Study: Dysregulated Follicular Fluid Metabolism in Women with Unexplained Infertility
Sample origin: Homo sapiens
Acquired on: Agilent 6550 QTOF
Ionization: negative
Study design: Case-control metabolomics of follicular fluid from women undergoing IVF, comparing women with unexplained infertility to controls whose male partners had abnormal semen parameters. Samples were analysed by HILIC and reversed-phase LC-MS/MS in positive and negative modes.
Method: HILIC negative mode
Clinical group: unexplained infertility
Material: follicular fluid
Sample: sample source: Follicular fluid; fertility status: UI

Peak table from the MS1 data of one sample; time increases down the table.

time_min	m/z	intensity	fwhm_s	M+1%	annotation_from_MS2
0.93	906.1716	2.0e3	21	-
0.93	534.9239	1.7e3	17	-
0.97	581.0314	1.5e3	17	-
1.02	305.0798	5.1e5	14	10
1.02	441.0547	1.7e5	14	11
1.02	509.0422	1.3e5	14	13
1.02	373.0668	1.2e5	14	11
1.02	645.0172	1.0e5	10	14
1.02	577.0297	1.0e5	10	14
1.02	713.0048	9.0e4	10	16
1.02	780.9924	8.1e4	10	17
1.02	848.9796	4.6e4	10	-
1.02	701.1351	3.6e4	11	22
1.02	837.1102	2.7e4	11	-
1.02	769.1220	2.6e4	11	-
1.02	620.9747	7.4e3	11	-
1.02	974.0849	6.9e3	11	-
1.02	552.9852	5.6e3	11	-
1.02	770.9611	5.2e3	24	-
1.02	484.9991	4.9e3	16	-
1.02	402.0362	4.6e3	11	-
1.02	566.9998	4.1e3	28	-
1.02	702.9711	4.1e3	18	-
1.02	634.9881	3.1e3	25	-
1.02	321.0497	2.2e3	21	-
1.02	704.9717	1.8e3	24	-
1.10	237.0920	3.9e6	16	9
1.10	497.1734	2.8e5	16	17
1.10	405.1431	6.9e4	13	-
1.10	633.1477	4.4e4	11	20
1.10	565.1600	4.3e4	16	22
1.10	130.0871	3.5e4	16	-
1.10	825.2392	1.8e4	16	-
1.10	116.0711	1.6e4	21	-
1.10	378.1311	1.3e4	13	-
1.10	198.0740	1.1e4	16	-
1.10	349.0235	6.2e3	21	-
1.10	391.1269	6.1e3	13	-
1.10	184.0584	5.7e3	16	-
1.10	623.1178	4.5e3	18	-
1.10	691.1028	3.5e3	18	-
1.10	156.0273	2.8e3	16	-
1.16	145.0619	2.0e5	18	-
1.16	164.0714	3.7e4	18	-
1.16	213.0491	3.6e4	18	-
1.16	179.0557	3.0e4	18	-
1.16	127.0510	2.6e4	18	-
1.16	180.0661	2.1e4	18	-
1.16	181.0712	1.8e4	18	-
1.16	118.0503	1.7e4	18	-
1.16	113.0242	1.5e4	14	-
1.16	104.0349	9.7e3	18	-
1.16	384.0870	9.3e3	14	-
1.16	128.0352	9.1e3	18	-
1.16	119.0353	8.0e3	18	-
1.16	131.0455	7.9e3	18	-
1.16	114.0550	7.5e3	18	-
1.16	148.0434	6.6e3	18	-
1.16	248.0534	6.5e3	14	-
1.16	161.0450	5.4e3	14	-
1.16	186.0376	5.3e3	18	-
1.16	555.1300	5.0e3	18	-
1.16	172.0219	4.2e3	18	-
1.16	260.9982	3.8e3	23	-
1.16	182.0431	3.5e3	18	-
1.16	433.0226	3.3e3	25	-
1.16	199.0337	2.5e3	18	-
1.24	124.0073	5.1e4	18	-
1.24	215.0324	4.7e4	23	-
1.24	295.0500	4.2e4	22	10
1.24	375.1013	1.6e4	18	-
1.24	217.0301	1.6e4	18	-
1.24	225.0624	7.9e3	22	-
1.24	431.0246	7.1e3	25	-
1.24	499.0119	5.8e3	33	-
1.24	363.0374	5.6e3	25	-
1.24	191.9946	3.4e3	18	-
1.24	501.0090	2.5e3	25	-
1.24	338.9961	2.0e3	18	-
1.24	176.0098	2.0e3	19	-
1.32	134.8648	1.7e4	19	-
1.32	102.9563	1.6e4	19	-
1.32	132.8672	1.6e4	14	-
1.32	203.0824	1.5e4	19	-
1.32	174.9556	9.4e3	24	-
1.32	306.9181	8.2e3	24	-
1.32	271.0694	6.9e3	19	-
1.32	136.8622	5.5e3	19	-
1.32	296.8896	4.8e3	14	-
1.32	104.9534	3.8e3	23	-
1.32	286.8612	3.2e3	28	-
1.32	181.9661	2.8e3	19	-
1.32	288.8576	2.6e3	28	-
1.32	432.8648	2.0e3	28	-
1.40	364.8771	2.5e3	28	-
1.40	543.0175	1.4e3	35	-
1.40	368.8871	1.3e3	24	-
1.47	224.9791	4.3e4	23	-
1.47	246.9613	2.6e4	23	-
1.47	226.9758	1.5e4	31	-
1.47	256.9895	1.3e4	23	-
1.47	235.0079	1.1e4	19	-
1.47	189.0026	7.2e3	23	-
1.47	304.9188	7.0e3	23	-
1.47	494.9277	3.1e3	23	-
1.47	178.9772	2.9e3	35	-
1.47	532.9015	2.4e3	19	-
1.47	318.9591	2.2e3	28	-
1.47	342.8928	2.0e3	34	-
1.47	458.9522	1.7e3	19	-
1.47	292.9653	1.6e3	19	-
1.47	675.0688	1.6e3	19	-
1.47	504.9588	1.5e3	19	-
1.56	167.0210	2.7e6	23	5
1.56	357.0319	6.6e5	19	11
1.56	335.0498	4.6e5	19	10	C10H7N8O6-
1.56	547.0420	8.5e4	14	18
1.56	400.9949	3.6e4	19	14
1.56	414.9896	3.0e4	23	12
1.56	379.0126	2.3e4	19	-
1.56	124.0124	1.9e4	18	6
1.56	427.1012	1.5e4	19	20
1.56	795.0093	9.5e3	19	-
1.56	170.8323	9.3e3	31	-
1.56	436.9703	8.9e3	19	-
1.56	172.8302	8.4e3	31	-
1.56	405.1191	8.0e3	23	-
1.56	168.8351	5.7e3	31	-
1.56	472.9469	5.6e3	19	-
1.56	419.0007	5.5e3	26	-
1.56	569.0216	5.1e3	19	-
1.56	166.0133	5.0e3	19	-
1.56	183.0146	4.6e3	23	-
1.56	606.9938	4.4e3	19	-
1.56	985.0183	4.2e3	28	-
1.56	474.9443	4.0e3	19	-
1.56	314.0166	3.7e3	19	-
1.56	296.9794	3.6e3	23	-
1.56	617.1094	3.5e3	19	-
1.56	174.8275	3.5e3	31	-
1.56	286.9491	3.4e3	31	-
1.56	303.9206	3.0e3	19	-
1.56	438.9674	2.8e3	19	-
1.56	530.9055	2.5e3	19	-
1.56	406.1167	1.9e3	31	-
1.56	462.9662	1.9e3	19	-
1.56	305.9183	1.8e3	23	-
1.56	292.8919	1.8e3	18	-
1.56	284.9339	1.8e3	31	-
1.56	299.9516	1.8e3	21	-
1.56	123.0078	1.7e3	23	-
1.56	288.9464	1.4e3	23	-
1.63	737.0519	6.2e4	14	-
1.63	219.8452	4.4e4	21	-
1.63	257.8186	2.7e4	21	4
1.63	221.8419	2.6e4	21	8
1.63	541.0246	8.1e3	14	-
1.63	184.8761	4.6e3	21	-
1.63	142.0651	4.3e3	34	-
1.63	282.9378	3.6e3	23	-
1.63	335.9283	3.1e3	21	-
1.63	220.8449	3.1e3	21	-
1.63	337.9251	2.1e3	21	-
1.63	276.9198	2.0e3	31	-
1.63	410.9668	2.0e3	42	-
1.63	256.8218	1.7e3	16	-
1.63	315.8328	1.7e3	26	-
1.63	394.9833	1.7e3	26	-
1.63	265.8488	1.6e3	26	-
1.63	186.8725	1.6e3	21	-
1.63	253.8264	1.5e3	16	-
1.71	255.8217	2.7e4	21	-
1.71	373.9030	4.4e3	21	-
1.71	371.9051	3.9e3	21	-
1.71	263.8513	2.8e3	26	-
1.71	217.8499	2.5e3	21	-
1.71	169.8333	2.2e3	97	-
1.71	167.8357	1.8e3	93	-
1.71	261.8135	1.6e3	28	-
1.71	171.8312	1.4e3	104	-
1.77	146.0458	4.2e5	12	5
1.77	102.0555	6.5e4	12	-
1.77	128.0348	6.3e4	12	-
1.77	204.0035	4.0e4	12	-
1.77	286.0596	1.5e4	12	11
1.77	380.0176	8.0e3	26	-
1.77	236.0144	4.7e3	12	-
1.77	483.1023	2.6e3	29	-
1.83	218.1032	1.7e5	12	9
1.83	283.9440	6.9e3	15	-
1.83	219.9690	6.3e3	15	-
1.83	216.0975	4.6e3	29	-
1.83	380.9421	4.5e3	12	-
1.83	285.9415	4.2e3	15	-
1.83	229.9968	3.9e3	15	-
1.83	103.9193	2.6e3	76	-
1.83	486.0649	1.9e3	26	-
1.91	276.0614	2.3e4	15	-
1.91	278.0586	7.7e3	15	-
1.91	334.0186	4.9e3	12	-
1.91	391.9767	1.7e3	12	-
1.96	266.8017	2.3e3	86	-
1.96	208.8440	1.4e3	79	-
2.02	378.1513	6.1e4	13	15
2.02	103.0395	2.2e4	12	-
2.02	227.9041	1.7e4	16	9
2.02	436.1098	1.7e4	13	15
2.02	160.9974	1.5e4	12	-
2.02	171.0259	8.9e3	13	-
2.02	215.0714	8.3e3	12	-
2.02	229.0689	7.6e3	12	-
2.02	162.9948	5.1e3	12	-
2.02	494.0679	4.3e3	13	-
2.02	496.0659	2.6e3	10	-
2.02	446.1386	2.6e3	10	-
2.02	258.1093	2.4e3	9	-
2.02	232.9960	1.8e3	17	-
2.02	554.0257	1.7e3	10	-
2.02	552.0273	1.6e3	10	-
2.02	414.1282	1.5e3	10	-
2.07	270.7975	2.5e3	63	-
2.07	141.8684	2.3e3	39	-
2.07	150.8856	1.7e3	76	-
2.13	268.7999	3.6e3	63	-
2.18	159.8592	1.8e3	128	-
2.21	308.0978	9.3e3	11	15
2.21	366.0562	4.0e3	11	14
2.23	209.8329	1.4e3	80	-
2.23	124.8904	1.4e3	60	-
2.28	251.0700	4.1e3	13	-
2.28	117.0545	1.5e3	7	-
2.29	207.8358	3.8e3	63	-
2.29	166.9236	2.0e3	98	-
2.31	163.8436	1.9e3	80	-
2.33	164.9262	4.6e3	117	-
2.33	156.8949	3.1e3	94	-
2.33	130.8882	1.7e3	72	-
2.33	152.8828	1.5e3	68	-
2.33	141.8898	1.5e3	106	-
2.33	159.8580	1.5e3	32	-
2.36	161.8473	2.4e3	81	-
2.43	205.8386	4.1e3	83	-
2.47	144.8689	6.6e3	78	-
2.50	125.8724	2.0e3	89	-
2.53	177.8441	1.4e3	125	-
2.57	148.8627	2.8e3	71	-
2.66	185.0558	9.3e3	10	13
2.66	141.0659	2.4e3	10	-
2.66	243.0128	2.3e3	13	-
2.66	127.8695	1.6e3	55	-
2.69	175.0420	2.6e3	153	-
2.79	128.8907	1.6e3	71	-
2.80	425.0793	2.6e3	11	26
2.86	154.8977	4.6e3	104	-
2.86	154.9276	1.7e3	83	-
2.89	146.8658	6.6e3	82	-
2.91	179.8404	1.6e3	131	-
2.99	203.7984	1.6e3	280	-
3.06	554.1221	3.0e3	150	-
3.11	213.9675	3.4e3	16	-
3.11	133.0293	2.8e3	14	-
3.11	207.9500	1.8e3	17	-
3.15	132.0296	8.3e4	13	-
3.15	189.9866	1.2e4	13	6
3.15	287.0486	1.1e4	11	-
3.15	211.9698	1.1e4	15	-
3.15	134.8645	1.0e4	13	-
3.15	132.8669	8.4e3	13	-
3.15	205.9526	5.6e3	13	-
3.15	154.0115	4.0e3	16	-
3.15	331.0119	3.7e3	9	-
3.15	115.0032	3.5e3	17	-
3.15	136.8619	3.2e3	13	-
3.15	324.9950	2.7e3	11	-
3.15	269.9292	2.6e3	13	-
3.15	439.0965	2.0e3	18	-
3.15	271.9261	1.9e3	13	-
3.15	114.0188	1.7e3	13	-
3.15	221.9996	1.4e3	13	-
3.15	215.9822	1.3e3	14	-
3.20	211.9705	1.0e4	17	-
3.30	469.0437	9.0e3	13	16
3.32	447.0614	2.5e4	15	19
3.32	463.0289	2.7e3	14	24
3.32	527.0020	1.9e3	13	22
3.32	458.0890	1.5e3	8	-
3.33	425.0805	8.5e4	13	15
3.33	304.0589	2.1e3	15	-
3.37	458.0930	1.5e3	16	-
3.40	587.1326	2.4e3	17	30
3.45	217.0817	2.1e3	15	-
3.45	239.0642	1.8e3	14	-
3.49	200.8043	2.2e3	292	-
3.49	128.0342	1.8e3	16	-
3.59	245.1119	1.4e3	16	-
3.65	367.1225	1.7e3	12	-
3.67	345.1408	5.3e3	15	-
3.85	195.8107	1.5e5	364	-
3.85	201.8012	1.8e4	358	-
3.88	197.8077	1.8e5	364	-
3.92	199.8044	8.2e4	347	-
3.92	198.8073	3.7e3	361	-
3.99	196.8104	3.1e3	305	-
4.00	193.8145	8.2e3	355	-
4.07	157.8620	4.1e3	65	-
4.08	122.8933	3.7e3	68	-
4.08	213.8882	2.3e3	44	-
4.08	215.8852	1.5e3	45	-
4.16	157.0076	2.5e3	16	-
4.18	274.1036	2.3e4	17	13
4.18	296.0854	7.1e3	17	-
4.18	128.0341	4.3e3	16	-
4.18	208.9550	1.5e3	21	-
4.21	256.0932	3.5e3	17	-
4.25	252.9785	5.4e3	22	-
4.25	145.0597	2.3e3	18	-
4.25	291.0560	2.3e3	17	24
4.25	232.9740	2.1e3	16	-
4.25	254.9762	2.0e3	22	-
4.25	259.1295	1.6e3	18	-
4.25	198.9238	1.3e3	36	-
4.26	187.0416	1.8e5	17	6
4.26	201.0370	4.2e4	17	7
4.26	307.0337	1.6e4	17	12
4.26	146.9815	8.3e3	27	7
4.26	263.0067	5.2e3	22	-
4.26	231.9667	4.8e3	15	-
4.26	115.0203	3.9e3	30	-
4.26	221.0106	3.6e3	23	16
4.28	186.0448	4.0e4	20	-
4.28	203.0132	6.2e3	17	8
4.37	178.9194	1.3e3	28	-
4.44	218.9816	3.1e3	36	-
4.45	157.0096	2.6e3	33	-
4.62	167.0189	1.3e3	46	-
4.67	159.8591	2.6e3	69	-
4.78	237.0906	1.6e3	59	-
4.81	201.0565	4.0e3	15	15
4.81	171.0223	1.5e3	15	-
4.82	103.0394	3.6e4	14	5
4.82	215.0713	3.5e3	11	-
4.86	178.9755	1.4e3	15	-
4.87	125.8722	2.2e3	39	-
4.87	227.9041	1.5e3	18	-
4.89	195.0501	6.6e3	18	-
4.89	127.8694	1.4e3	51	-
4.92	124.8907	1.5e3	37	-
5.04	178.9775	1.4e3	34	-
5.07	119.0334	1.9e3	13	-
5.07	167.0202	1.4e3	38	-
5.17	174.9552	5.6e3	272	-
5.22	191.0551	1.4e3	16	-
5.27	164.9261	1.8e3	52	-
5.42	117.0549	1.3e4	19	8
5.45	145.0498	3.2e3	20	-
5.47	127.0391	1.5e3	20	-
5.48	269.9150	1.5e3	17	-
5.57	135.0291	6.0e3	31	7
5.60	105.0182	1.6e3	18	-
6.33	608.2685	4.2e3	52	-
6.33	131.0703	1.5e3	41	-
6.35	259.8155	3.7e3	181	-
6.42	607.2657	1.0e4	53	-	C33H39N2O9-
6.42	643.2422	4.6e3	54	41
6.50	223.8389	2.7e3	133	-
6.52	653.2709	9.7e3	54	37
6.52	368.0579	2.3e3	23	-
6.54	219.8448	1.3e4	195	-
6.54	221.8418	8.4e3	187	-
6.64	257.8184	9.8e3	212	-
6.64	193.0858	2.5e3	54	-
6.64	309.1702	2.3e3	63	-
6.65	255.8214	9.6e3	193	-
6.76	118.0292	1.5e3	43	-
6.91	187.0980	1.4e3	15	-
6.93	194.0815	1.3e3	103	-
7.00	117.0183	2.1e3	22	-
7.05	161.8430	1.5e3	157	-
7.12	173.0811	1.9e3	13	-
7.19	293.1755	1.7e3	31	-
7.28	158.8459	3.1e3	231	-
7.31	166.8326	1.6e3	202	-
7.39	163.8399	1.4e3	121	-
7.46	160.8414	3.9e4	505	-
7.46	162.8384	3.6e4	493	-
7.46	164.8353	1.2e4	304	-
7.46	184.8758	1.5e3	147	-
7.58	293.1750	2.1e3	36	-
7.61	221.1176	1.9e3	88	-
7.77	187.0966	3.9e3	33	16
8.05	173.8305	1.3e3	292	-
8.09	211.0964	2.9e3	29	19
8.09	248.9689	1.5e3	11	-
8.12	255.0866	6.3e3	23	16
8.19	189.0394	2.9e3	24	-
8.28	345.0795	2.7e4	26	13
8.34	367.0610	1.7e3	27	20
8.38	172.0358	4.6e3	29	23
8.61	275.8237	4.0e3	119	-
8.78	129.0546	7.6e3	119	10
